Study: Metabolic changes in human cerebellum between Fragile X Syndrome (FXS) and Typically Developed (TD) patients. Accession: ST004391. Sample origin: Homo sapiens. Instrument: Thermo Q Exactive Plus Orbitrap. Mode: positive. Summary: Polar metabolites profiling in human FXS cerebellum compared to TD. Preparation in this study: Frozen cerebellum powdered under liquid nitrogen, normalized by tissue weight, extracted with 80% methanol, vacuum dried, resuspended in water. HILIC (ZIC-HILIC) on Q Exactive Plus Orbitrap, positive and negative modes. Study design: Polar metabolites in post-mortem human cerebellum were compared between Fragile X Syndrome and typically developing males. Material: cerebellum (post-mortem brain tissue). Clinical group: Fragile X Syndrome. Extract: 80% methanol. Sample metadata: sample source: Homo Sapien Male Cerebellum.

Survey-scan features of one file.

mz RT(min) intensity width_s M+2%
510.436 0.47 2.0e4 26 -
118.069 0.47 1.9e4 12 -
87.045 0.47 1.8e4 16 -
182.118 0.47 1.7e4 29 -
128.118 0.47 1.3e4 12 -
171.146 0.49 4.0e4 15 -
145.986 0.49 3.8e4 26 -
103.087 0.49 2.8e4 104 -
171.142 0.52 2.3e4 41 -
430.281 0.52 2.2e4 22 -
122.077 0.52 2.1e4 13 -
107.049 0.52 2.0e4 16 -
180.159 0.52 1.8e4 19 -
209.069 0.54 2.6e4 15 -
328.296 0.54 2.3e4 13 -
133.064 0.54 2.1e4 19 -
199.011 0.54 1.7e4 31 -
904.829 0.54 1.4e4 16 -
577.468 0.57 2.5e4 45 -
759.222 0.59 2.4e4 9 -
144.102 0.59 2.4e4 94 -
370.233 0.59 2.3e4 10 -
155.047 0.59 2.3e4 12 -
223.119 0.59 2.2e4 16 -
176.143 0.59 2.0e4 29 -
201.160 0.59 2.0e4 10 -
79.042 0.62 3.1e4 51 -
138.091 0.62 2.6e4 15 -
357.147 0.62 2.1e4 16 -
105.074 0.62 2.0e4 25 -
388.254 0.64 2.0e4 16 -
141.102 0.64 1.8e4 10 -
611.184 0.64 1.6e4 16 -
326.378 0.64 1.6e4 10 -
243.186 0.66 3.1e4 67 -
684.202 0.66 2.9e4 25 -
194.154 0.66 2.3e4 19 -
212.165 0.66 2.2e4 31 -
138.066 0.66 2.1e4 12 -
258.170 0.66 2.1e4 28 -
